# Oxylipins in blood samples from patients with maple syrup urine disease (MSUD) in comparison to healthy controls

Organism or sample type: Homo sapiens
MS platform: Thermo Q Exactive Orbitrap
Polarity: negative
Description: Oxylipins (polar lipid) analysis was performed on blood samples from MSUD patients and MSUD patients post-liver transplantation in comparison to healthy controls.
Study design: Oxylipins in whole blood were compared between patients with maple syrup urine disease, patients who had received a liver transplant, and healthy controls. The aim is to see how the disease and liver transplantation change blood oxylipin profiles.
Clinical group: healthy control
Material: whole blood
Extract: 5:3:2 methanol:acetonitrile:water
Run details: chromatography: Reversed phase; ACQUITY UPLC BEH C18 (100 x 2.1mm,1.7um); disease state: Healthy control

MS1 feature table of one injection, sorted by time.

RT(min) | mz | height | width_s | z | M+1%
5.64 | 794.498 | 1.2e5 | 11 | 1 | 54
5.64 | 576.367 | 1.2e5 | 3 | 1 | 28
5.64 | 761.460 | 1.1e5 | 4 | 1 | 37
5.64 | 719.450 | 1.1e5 | 4 | - | -
5.64 | 674.403 | 9.9e4 | 2 | 1 | 45
5.64 | 509.385 | 8.1e4 | 3 | - | -
5.64 | 666.398 | 8.1e4 | 2 | 1 | 38
5.64 | 578.383 | 7.2e4 | 2 | - | -
5.64 | 592.326 | 6.2e4 | 3 | - | -
5.65 | 421.332 | 8.5e4 | 10 | 1 | 32
5.66 | 445.332 | 5.6e5 | 4 | - | -
5.66 | 562.351 | 5.3e5 | 3 | 1 | 30
5.66 | 481.354 | 1.2e5 | 4 | - | -
5.66 | 620.393 | 1.1e5 | 3 | 1 | 31
5.66 | 580.362 | 1.0e5 | 3 | - | -
5.66 | 710.425 | 2.0e5 | 3 | 1 | 35
5.66 | 582.378 | 8.8e4 | 3 | 1 | 38
5.66 | 622.408 | 6.3e4 | 5 | 1 | 38
5.67 | 299.259 | 5.0e5 | 2 | 1 | 21
5.67 | 506.325 | 1.6e5 | 2 | 1 | 26
5.67 | 433.332 | 1.3e5 | 9 | 1 | 26
5.67 | 349.260 | 1.3e5 | 2 | 1 | 19
5.68 | 721.466 | 3.5e5 | 4 | - | -
5.69 | 283.228 | 3.1e5 | 3 | 1 | 20
5.69 | 539.432 | 4.1e5 | 5 | 1 | 35
5.69 | 676.383 | 1.3e5 | 3 | 1 | 43
5.69 | 634.409 | 1.3e5 | 3 | 1 | 31
5.69 | 479.338 | 1.3e5 | 2 | 1 | 31
5.70 | 409.311 | 9.3e4 | 2 | 1 | 27
5.70 | 551.299 | 8.2e4 | 3 | 1 | 30
5.70 | 688.384 | 7.8e4 | 3 | 1 | 35
5.70 | 132.867 | 6.7e4 | 7 | - | -
5.71 | 267.233 | 2.8e5 | 3 | 1 | 21
5.72 | 329.249 | 4.4e5 | 3 | 1 | 23
5.72 | 590.383 | 3.9e5 | 3 | 1 | 32
5.72 | 664.384 | 2.6e5 | 3 | 1 | 37
5.72 | 511.400 | 8.8e4 | 4 | 1 | 29
5.72 | 341.270 | 6.3e4 | 3 | - | -
5.72 | 772.514 | 5.5e5 | 5 | 1 | 45
5.72 | 746.498 | 5.2e5 | 4 | 1 | 39
